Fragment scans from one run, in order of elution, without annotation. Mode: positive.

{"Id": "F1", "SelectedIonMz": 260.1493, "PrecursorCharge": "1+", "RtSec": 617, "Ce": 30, "ms2": [[67.8721, 81], [114.5854, 88], [153.3958, 100], [193.7234, 84], [234.2757, 85], [256.3498, 85]]}

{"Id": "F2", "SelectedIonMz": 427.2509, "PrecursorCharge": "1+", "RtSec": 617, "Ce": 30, "ms2": [[50.5713, 90], [51.9842, 100], [67.9711, 97]]}

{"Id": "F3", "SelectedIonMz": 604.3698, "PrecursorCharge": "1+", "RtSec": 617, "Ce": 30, "ms2": [[63.9662, 60], [120.0824, 63], [192.1989, 64], [427.2527, 100], [431.1829, 64], [473.5086, 62]]}

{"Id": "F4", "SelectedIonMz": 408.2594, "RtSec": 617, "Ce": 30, "ms2": [[56.1897, 96], [58.4706, 84], [59.8214, 100], [60.5738, 84], [68.6228, 85], [73.7918, 93], [106.8853, 87], [194.7216, 78]]}

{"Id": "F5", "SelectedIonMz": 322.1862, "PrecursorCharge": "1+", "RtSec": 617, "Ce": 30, "ms2": [[161.7959, 90], [184.7922, 100], [287.9842, 89], [320.2191, 85]]}

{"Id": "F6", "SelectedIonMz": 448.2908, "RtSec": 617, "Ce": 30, "ms2": [[56.3703, 99], [58.5447, 89], [62.5286, 94], [94.1934, 100]]}

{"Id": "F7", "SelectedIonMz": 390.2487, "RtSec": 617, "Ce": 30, "ms2": [[96.0084, 11], [110.1283, 13], [149.0229, 100], [167.0320, 12]]}

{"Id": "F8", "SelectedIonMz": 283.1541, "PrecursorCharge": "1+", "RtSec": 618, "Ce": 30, "ms2": [[63.2349, 92], [88.8270, 92], [90.9942, 91], [259.8792, 100]]}

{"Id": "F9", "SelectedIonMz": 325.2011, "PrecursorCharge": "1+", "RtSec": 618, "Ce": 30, "ms2": [[91.7727, 100], [96.0046, 82], [118.1456, 92], [150.5489, 96], [153.8826, 87]]}

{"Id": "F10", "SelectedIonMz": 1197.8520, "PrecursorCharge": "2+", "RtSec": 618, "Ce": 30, "ms2": [[184.0732, 100], [405.6494, 15], [415.2676, 14], [536.8752, 14]]}

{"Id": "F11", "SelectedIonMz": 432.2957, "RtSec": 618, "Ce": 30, "ms2": [[53.4771, 78], [54.6207, 83], [62.3375, 100], [65.8343, 85], [74.0972, 92], [141.3247, 95], [164.9985, 88], [246.2308, 92]]}

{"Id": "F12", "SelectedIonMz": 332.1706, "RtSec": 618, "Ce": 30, "ms2": [[88.7067, 82], [122.4914, 100], [318.5393, 76]]}

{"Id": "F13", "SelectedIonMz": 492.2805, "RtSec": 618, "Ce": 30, "ms2": [[54.4593, 79], [63.3117, 82], [75.6496, 100], [78.7248, 82], [83.7860, 82], [211.8264, 82], [312.0927, 84]]}

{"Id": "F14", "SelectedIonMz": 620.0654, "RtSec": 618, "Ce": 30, "ms2": [[146.1730, 31], [184.0731, 100], [269.8951, 28], [279.2307, 29], [418.7415, 29]]}

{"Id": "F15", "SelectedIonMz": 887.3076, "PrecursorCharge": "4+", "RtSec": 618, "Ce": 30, "ms2": [[285.1830, 83], [716.6920, 76], [770.5671, 100], [817.0306, 100], [834.0370, 79], [1201.2720, 97], [2239.1370, 99]]}

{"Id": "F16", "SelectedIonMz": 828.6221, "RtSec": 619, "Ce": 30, "ms2": [[115.0425, 2], [184.0730, 100], [477.9465, 2], [770.5701, 7]]}

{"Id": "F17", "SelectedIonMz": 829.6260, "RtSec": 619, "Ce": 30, "ms2": [[95.0855, 4], [107.0853, 4], [146.9816, 87], [184.0731, 91], [185.0776, 10], [228.2140, 5], [270.7933, 4], [625.5178, 27], [647.5014, 100], [771.4853, 25]]}

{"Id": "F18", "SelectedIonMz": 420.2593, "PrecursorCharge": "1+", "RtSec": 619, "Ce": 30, "ms2": [[86.0573, 90], [86.9800, 95], [237.9159, 90], [388.1497, 100]]}

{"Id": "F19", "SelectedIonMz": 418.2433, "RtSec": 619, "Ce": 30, "ms2": [[62.0830, 85], [63.4984, 89], [67.8983, 88], [99.0437, 94], [101.7727, 100]]}

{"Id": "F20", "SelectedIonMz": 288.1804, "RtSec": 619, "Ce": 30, "ms2": [[72.9744, 34], [88.0757, 55], [106.0861, 100], [197.1511, 35], [227.2005, 41]]}

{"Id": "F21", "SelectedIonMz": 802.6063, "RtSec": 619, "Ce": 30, "ms2": [[92.8831, 9], [137.9253, 10], [184.0725, 100], [335.4095, 11], [407.2887, 10], [573.5601, 10], [579.7485, 10], [768.9432, 12], [774.1137, 11]]}

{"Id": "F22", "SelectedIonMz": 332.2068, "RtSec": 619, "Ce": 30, "ms2": [[56.9307, 86], [63.4752, 93], [76.2586, 79], [93.7773, 94], [97.7512, 90], [237.4285, 82], [313.3167, 82], [323.3853, 100]]}

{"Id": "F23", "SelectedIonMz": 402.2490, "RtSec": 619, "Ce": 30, "ms2": [[51.7260, 70], [55.0934, 71], [56.0420, 77], [60.6062, 76], [64.6733, 77], [88.1122, 100], [88.4578, 78], [101.1437, 71]]}

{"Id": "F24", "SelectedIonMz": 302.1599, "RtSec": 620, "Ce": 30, "ms2": [[50.3762, 81], [81.7941, 81], [143.3563, 83], [190.1734, 100], [209.6631, 88], [209.6884, 92], [219.8838, 91], [240.1870, 89]]}

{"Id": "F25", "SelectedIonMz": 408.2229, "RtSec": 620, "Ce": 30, "ms2": [[52.0158, 84], [98.0328, 82], [101.0598, 100], [204.1920, 99], [218.1242, 93]]}

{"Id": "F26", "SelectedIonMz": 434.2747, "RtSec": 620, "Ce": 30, "ms2": [[72.7616, 72], [81.0262, 74], [83.4284, 100], [88.1115, 81], [89.8344, 86], [186.9117, 74]]}

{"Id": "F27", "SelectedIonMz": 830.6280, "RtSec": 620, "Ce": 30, "ms2": [[95.0855, 3], [146.9817, 86], [184.0731, 14], [625.5189, 20], [647.5009, 100], [648.5038, 10], [771.4924, 32], [772.5003, 3]]}

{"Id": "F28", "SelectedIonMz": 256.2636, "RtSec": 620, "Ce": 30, "ms2": [[52.6052, 15], [130.2337, 17], [231.7728, 17], [256.2627, 100]]}

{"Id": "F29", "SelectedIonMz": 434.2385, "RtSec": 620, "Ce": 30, "ms2": [[88.1122, 100], [179.2508, 54], [259.6186, 58]]}

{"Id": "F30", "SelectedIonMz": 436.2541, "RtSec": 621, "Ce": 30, "ms2": [[98.9272, 42], [114.1216, 44], [149.0233, 100], [152.0298, 40], [251.2333, 38], [343.0834, 37]]}

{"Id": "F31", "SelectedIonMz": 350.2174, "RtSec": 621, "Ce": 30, "ms2": [[86.9685, 77], [226.2129, 70], [232.9552, 100], [262.8209, 79]]}

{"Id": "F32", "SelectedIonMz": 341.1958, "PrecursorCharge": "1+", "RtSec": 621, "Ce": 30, "ms2": [[72.3741, 100], [97.9013, 97], [135.2218, 85], [139.1492, 96], [301.1003, 97]]}

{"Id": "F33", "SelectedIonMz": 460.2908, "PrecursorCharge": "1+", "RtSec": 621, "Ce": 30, "ms2": [[56.9459, 45], [88.1119, 50], [159.0650, 100], [383.3153, 63]]}

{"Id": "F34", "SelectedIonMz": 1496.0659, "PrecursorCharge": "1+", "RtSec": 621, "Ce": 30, "ms2": [[184.0732, 100], [217.2105, 6], [232.0698, 6], [398.2062, 6], [418.9151, 6], [430.2303, 8], [496.9412, 6], [794.5786, 8], [905.7408, 7], [1171.2469, 7]]}

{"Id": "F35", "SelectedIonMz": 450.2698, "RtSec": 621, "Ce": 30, "ms2": [[57.6113, 76], [59.0606, 70], [70.5678, 69], [88.1116, 100], [383.6953, 88]]}

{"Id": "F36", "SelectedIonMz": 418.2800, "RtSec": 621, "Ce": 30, "ms2": [[51.6396, 77], [55.5194, 77], [67.3230, 84], [88.1119, 100], [95.4796, 77], [107.5889, 100], [113.0592, 84]]}

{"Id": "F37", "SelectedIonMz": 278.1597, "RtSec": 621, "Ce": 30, "ms2": [[97.0650, 38], [115.0747, 43], [139.8307, 30], [149.0232, 100]]}

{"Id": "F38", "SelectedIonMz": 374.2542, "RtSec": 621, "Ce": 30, "ms2": [[88.1118, 100], [123.9339, 95], [163.8506, 84], [269.7413, 100]]}

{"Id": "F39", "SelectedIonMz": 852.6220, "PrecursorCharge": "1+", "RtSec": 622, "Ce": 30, "ms2": [[103.2409, 3], [132.8010, 3], [140.6765, 3], [159.3209, 3], [184.0731, 100], [190.3459, 3], [794.5720, 8]]}

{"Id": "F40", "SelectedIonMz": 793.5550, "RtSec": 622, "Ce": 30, "ms2": [[86.0963, 4], [146.9816, 6], [184.0732, 100], [610.4892, 5]]}

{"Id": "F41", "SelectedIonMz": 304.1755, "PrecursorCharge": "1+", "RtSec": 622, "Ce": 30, "ms2": [[83.5290, 67], [87.3251, 100], [96.1778, 68], [138.0810, 65], [174.6880, 81], [235.1331, 71], [298.1257, 66]]}

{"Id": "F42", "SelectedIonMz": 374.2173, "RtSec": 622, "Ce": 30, "ms2": [[51.5020, 95], [51.9464, 76], [127.2655, 97], [190.0668, 94], [199.2582, 100]]}

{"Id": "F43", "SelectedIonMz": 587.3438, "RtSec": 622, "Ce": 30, "ms2": [[76.1511, 96], [256.2663, 76], [334.7919, 80], [380.5789, 81], [427.2521, 100]]}

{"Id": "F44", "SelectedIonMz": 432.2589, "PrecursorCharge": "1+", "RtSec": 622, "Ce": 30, "ms2": [[64.2875, 41], [67.8587, 42], [82.4409, 39], [88.1117, 100]]}

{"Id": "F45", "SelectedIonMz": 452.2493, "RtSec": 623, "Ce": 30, "ms2": [[76.9476, 88], [99.8641, 72], [312.2957, 100], [361.6795, 77]]}

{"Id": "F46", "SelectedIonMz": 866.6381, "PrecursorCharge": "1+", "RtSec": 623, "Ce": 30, "ms2": [[184.0731, 100], [808.5819, 5]]}

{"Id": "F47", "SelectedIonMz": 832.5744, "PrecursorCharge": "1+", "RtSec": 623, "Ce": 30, "ms2": [[146.9816, 57], [184.0524, 5], [184.0731, 100], [627.5261, 13], [647.5053, 9], [648.5043, 26], [649.5081, 44], [772.5006, 7], [773.5020, 17], [832.5723, 14]]}

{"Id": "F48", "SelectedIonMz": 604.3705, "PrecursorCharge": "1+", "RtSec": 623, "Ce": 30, "ms2": [[95.8785, 43], [341.1991, 54], [359.3718, 46], [427.2527, 100]]}

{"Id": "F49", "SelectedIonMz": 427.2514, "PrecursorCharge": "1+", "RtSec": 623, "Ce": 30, "ms2": [[55.1977, 23], [55.4890, 27], [68.6808, 23], [80.7919, 24], [137.0970, 28], [427.2521, 100]]}

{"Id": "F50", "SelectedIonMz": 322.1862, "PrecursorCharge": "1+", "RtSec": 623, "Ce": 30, "ms2": [[63.2368, 85], [80.4636, 100], [83.6704, 92], [116.8948, 91], [117.6385, 93], [137.4766, 84], [210.2242, 98]]}

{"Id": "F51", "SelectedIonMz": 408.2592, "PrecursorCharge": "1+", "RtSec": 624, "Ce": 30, "ms2": [[91.9043, 81], [97.0646, 100], [134.1417, 88], [257.0600, 92]]}

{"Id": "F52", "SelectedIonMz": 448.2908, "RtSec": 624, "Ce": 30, "ms2": [[68.9921, 55], [88.1121, 100], [91.1144, 65], [152.9841, 54], [159.9642, 61], [306.0073, 62]]}

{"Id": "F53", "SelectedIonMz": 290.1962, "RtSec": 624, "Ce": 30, "ms2": [[82.6895, 33], [87.9869, 41], [106.4241, 36], [157.0884, 40], [169.0867, 100]]}

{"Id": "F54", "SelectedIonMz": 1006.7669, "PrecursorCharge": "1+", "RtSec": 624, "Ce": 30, "ms2": [[123.1170, 13], [202.1077, 12], [302.1964, 8], [340.3195, 60], [385.2693, 18], [525.9640, 9], [591.1398, 8], [623.4996, 15], [705.5854, 8], [1006.7649, 100]]}

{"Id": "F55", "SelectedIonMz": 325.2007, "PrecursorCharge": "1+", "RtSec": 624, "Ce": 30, "ms2": [[65.9744, 84], [70.5737, 100], [81.2281, 92], [211.3834, 81], [215.9446, 84], [251.0191, 92]]}

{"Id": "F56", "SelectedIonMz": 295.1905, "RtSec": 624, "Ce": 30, "ms2": [[88.8459, 100], [97.7774, 95], [117.7936, 88], [137.3440, 97]]}

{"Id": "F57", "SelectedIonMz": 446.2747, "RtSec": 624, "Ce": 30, "ms2": [[51.6210, 37], [66.8761, 35], [81.8654, 35], [88.1120, 100], [98.3063, 38], [166.3137, 34]]}

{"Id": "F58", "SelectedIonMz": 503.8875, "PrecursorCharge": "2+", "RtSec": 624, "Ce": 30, "ms2": [[123.1172, 44], [201.9203, 29], [202.1063, 32], [245.6024, 31], [324.1602, 33], [340.3214, 100], [503.8884, 90], [585.3769, 63], [613.5081, 27], [677.0980, 32]]}

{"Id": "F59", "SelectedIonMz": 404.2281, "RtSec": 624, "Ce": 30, "ms2": [[89.6076, 83], [105.5352, 81], [109.0095, 81], [115.5621, 100], [157.0303, 73], [174.2802, 69], [178.3659, 72], [252.6216, 86]]}

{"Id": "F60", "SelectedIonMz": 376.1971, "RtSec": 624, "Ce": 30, "ms2": [[88.1119, 100], [97.0648, 55], [113.0597, 64], [142.9677, 60], [144.8389, 60], [283.0396, 57], [305.6894, 62]]}

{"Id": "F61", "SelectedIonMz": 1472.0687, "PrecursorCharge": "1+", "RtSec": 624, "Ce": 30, "ms2": [[171.9694, 7], [180.1118, 6], [184.0732, 100], [686.8656, 8]]}

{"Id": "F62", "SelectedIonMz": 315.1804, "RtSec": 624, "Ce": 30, "ms2": [[56.8978, 88], [57.2904, 95], [80.8268, 85], [91.8831, 90], [102.7438, 79], [115.7209, 100]]}

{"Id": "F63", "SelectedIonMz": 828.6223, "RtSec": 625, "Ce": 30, "ms2": [[158.0108, 4], [184.0731, 100], [504.3452, 9], [523.0017, 5], [526.3277, 6], [770.5696, 7]]}

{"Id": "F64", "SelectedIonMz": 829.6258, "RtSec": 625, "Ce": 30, "ms2": [[95.0856, 4], [97.1008, 2], [146.9816, 78], [184.0733, 14], [489.2367, 4], [625.5203, 22], [647.3605, 3], [647.5009, 100], [771.3162, 2], [771.4926, 36]]}

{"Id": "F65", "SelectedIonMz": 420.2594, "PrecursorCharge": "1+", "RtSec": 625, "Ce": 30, "ms2": [[62.7813, 100], [83.6958, 95], [99.0439, 85], [128.2204, 88], [189.1893, 92], [193.5268, 87], [332.9625, 96]]}

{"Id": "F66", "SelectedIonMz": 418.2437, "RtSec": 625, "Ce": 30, "ms2": [[88.1123, 100], [97.0429, 70], [113.1949, 91], [185.6450, 67], [216.5431, 81], [271.7799, 71]]}

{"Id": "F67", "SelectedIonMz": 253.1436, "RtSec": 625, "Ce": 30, "ms2": [[71.1980, 99], [92.4002, 79], [105.6807, 80], [179.5812, 100], [193.5774, 93], [219.2891, 93]]}

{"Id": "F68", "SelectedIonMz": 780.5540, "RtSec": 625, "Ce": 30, "ms2": [[101.4044, 12], [184.0727, 100], [210.9265, 12]]}

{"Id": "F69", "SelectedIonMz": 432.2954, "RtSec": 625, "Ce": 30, "ms2": [[74.8813, 84], [88.4070, 84], [88.8138, 79], [220.9857, 100]]}

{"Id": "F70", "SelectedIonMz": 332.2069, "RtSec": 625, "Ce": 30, "ms2": [[88.1119, 100], [118.0779, 68], [164.9826, 70], [177.9093, 69]]}

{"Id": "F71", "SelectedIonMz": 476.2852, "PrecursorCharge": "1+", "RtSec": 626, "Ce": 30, "ms2": [[53.6335, 97], [68.4475, 100], [83.9748, 91], [96.6778, 89], [99.2320, 86], [217.0692, 93], [226.5397, 87], [286.8639, 94]]}

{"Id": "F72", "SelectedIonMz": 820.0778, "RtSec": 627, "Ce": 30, "ms2": [[86.0963, 4], [184.0733, 100]]}

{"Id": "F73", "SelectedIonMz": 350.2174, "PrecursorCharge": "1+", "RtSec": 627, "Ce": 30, "ms2": [[51.7824, 93], [98.0378, 100]]}

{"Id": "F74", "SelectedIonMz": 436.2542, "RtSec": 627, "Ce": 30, "ms2": [[64.2515, 28], [98.8018, 26], [149.0235, 100], [160.4302, 29], [167.3073, 26], [221.1445, 31], [415.3991, 27]]}

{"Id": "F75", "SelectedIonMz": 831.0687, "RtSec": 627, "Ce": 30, "ms2": [[95.0854, 3], [146.9817, 100], [184.0730, 3], [489.2368, 4], [625.5189, 21], [626.5222, 10], [647.5011, 87], [648.5046, 42], [771.4932, 30], [772.4967, 16]]}

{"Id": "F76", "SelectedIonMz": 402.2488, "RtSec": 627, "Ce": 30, "ms2": [[57.8592, 52], [88.1120, 75], [102.1277, 100], [269.6360, 55]]}

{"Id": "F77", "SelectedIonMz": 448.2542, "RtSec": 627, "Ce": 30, "ms2": [[52.0972, 48], [62.1943, 55], [66.1446, 48], [88.1124, 100], [88.2431, 50], [111.1742, 46], [160.3252, 45], [266.4590, 44]]}

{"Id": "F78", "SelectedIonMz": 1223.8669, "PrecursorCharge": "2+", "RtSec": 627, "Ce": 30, "ms2": [[184.0734, 100], [526.3305, 22], [625.5167, 9], [647.5009, 29], [648.5062, 12], [771.4958, 19], [808.5829, 12], [809.5927, 8], [830.5640, 31], [831.5707, 13]]}

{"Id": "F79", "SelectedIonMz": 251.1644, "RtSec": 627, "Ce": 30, "ms2": [[103.9575, 100], [124.0761, 70], [147.8214, 66], [177.0273, 64]]}

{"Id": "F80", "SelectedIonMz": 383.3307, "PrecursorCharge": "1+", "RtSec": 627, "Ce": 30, "ms2": [[115.1338, 30], [182.9926, 38], [289.3542, 32], [383.3281, 100]]}

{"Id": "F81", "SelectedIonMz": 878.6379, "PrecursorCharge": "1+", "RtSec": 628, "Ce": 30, "ms2": [[92.1013, 5], [184.0733, 100], [202.7854, 5], [219.9058, 5], [314.8595, 6], [525.8586, 6], [647.9865, 6]]}

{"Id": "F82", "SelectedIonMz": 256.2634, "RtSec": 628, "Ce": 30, "ms2": [[55.7981, 19], [67.9900, 21], [175.4519, 17], [180.3623, 19], [237.2083, 18], [256.2625, 100]]}

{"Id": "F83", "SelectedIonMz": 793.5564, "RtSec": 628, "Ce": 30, "ms2": [[86.0963, 7], [124.9999, 2], [146.9816, 12], [184.0732, 100], [588.5051, 3], [609.4865, 3], [610.4877, 9], [734.4845, 4], [793.5563, 3]]}

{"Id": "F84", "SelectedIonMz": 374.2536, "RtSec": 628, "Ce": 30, "ms2": [[88.1119, 100], [99.0441, 79], [108.9470, 64], [123.0798, 70], [191.0424, 61], [321.1811, 74]]}

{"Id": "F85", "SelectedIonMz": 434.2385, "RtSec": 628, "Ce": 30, "ms2": [[58.0920, 76], [73.7604, 70], [93.5439, 73], [108.8169, 100], [137.2586, 80], [223.6295, 71], [317.4753, 80]]}

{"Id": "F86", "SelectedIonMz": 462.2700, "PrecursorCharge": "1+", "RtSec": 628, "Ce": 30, "ms2": [[56.0441, 84], [74.1856, 100], [225.4970, 100]]}

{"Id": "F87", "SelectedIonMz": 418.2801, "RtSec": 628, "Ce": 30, "ms2": [[52.8142, 100], [60.2749, 90], [179.1494, 86], [258.3214, 89], [403.2262, 87]]}

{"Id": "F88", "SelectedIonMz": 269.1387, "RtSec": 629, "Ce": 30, "ms2": [[106.3948, 96], [113.5893, 100]]}

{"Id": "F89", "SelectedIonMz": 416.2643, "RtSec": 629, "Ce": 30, "ms2": [[59.6717, 70], [61.7429, 85], [79.5870, 83], [88.1119, 100], [101.4559, 84], [116.0278, 79], [161.3375, 84], [216.3329, 87], [290.2939, 77]]}

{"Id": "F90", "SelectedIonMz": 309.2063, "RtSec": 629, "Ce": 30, "ms2": [[58.0325, 87], [78.9282, 97], [81.5579, 100], [89.7370, 99], [104.2159, 100], [117.3667, 98]]}

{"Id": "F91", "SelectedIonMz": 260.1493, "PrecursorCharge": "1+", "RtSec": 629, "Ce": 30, "ms2": [[78.7246, 100], [84.0287, 95], [140.1971, 100], [193.0924, 96]]}

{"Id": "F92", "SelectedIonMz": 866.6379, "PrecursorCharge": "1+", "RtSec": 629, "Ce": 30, "ms2": [[184.0733, 100], [808.5850, 7]]}

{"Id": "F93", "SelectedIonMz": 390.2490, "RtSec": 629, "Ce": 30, "ms2": [[52.1594, 13], [57.0696, 14], [149.0235, 100], [172.3133, 12]]}

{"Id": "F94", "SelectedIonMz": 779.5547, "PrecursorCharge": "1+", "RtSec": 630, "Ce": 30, "ms2": [[135.9969, 37], [159.8882, 36], [184.0740, 100], [205.0957, 32], [313.3604, 35], [343.2883, 36], [354.6562, 38], [563.5035, 96], [566.8938, 35]]}

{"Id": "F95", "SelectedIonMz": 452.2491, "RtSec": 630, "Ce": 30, "ms2": [[56.9606, 72], [57.5332, 71], [84.2857, 75], [133.0859, 100], [229.5666, 76], [311.9441, 77]]}

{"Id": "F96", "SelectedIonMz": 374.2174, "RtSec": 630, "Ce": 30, "ms2": [[66.3717, 56], [88.1119, 100], [98.1971, 49], [145.7018, 50]]}

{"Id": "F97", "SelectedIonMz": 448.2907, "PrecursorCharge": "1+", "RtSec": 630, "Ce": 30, "ms2": [[88.1120, 100], [94.9985, 30], [137.5455, 27]]}

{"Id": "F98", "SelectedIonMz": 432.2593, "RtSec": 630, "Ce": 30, "ms2": [[55.6225, 40], [65.9001, 42], [85.2410, 36], [88.1118, 100], [145.0084, 41]]}

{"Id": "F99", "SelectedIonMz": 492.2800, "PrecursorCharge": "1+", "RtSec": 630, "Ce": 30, "ms2": [[63.5806, 80], [64.2980, 80], [102.1277, 100], [139.8427, 93], [146.9642, 85], [179.2450, 87]]}

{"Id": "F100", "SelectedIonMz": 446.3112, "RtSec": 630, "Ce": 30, "ms2": [[81.0097, 49], [88.1120, 100], [98.0782, 52], [234.2974, 50], [402.4218, 54]]}

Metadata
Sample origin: Caenorhabditis elegans
Instrument: Thermo Orbitrap ID-X Tribrid
Sample: genotype: osm-8(dr170) ptr-23(dr180) double mutant; medium: NGM plates with OP50, 51 mM NaCl; material: whole worms (day 1 adults); time: day 1 adult; method: positive mode lipidomics, C18; sample source: C.Elegans tissue
Dataset: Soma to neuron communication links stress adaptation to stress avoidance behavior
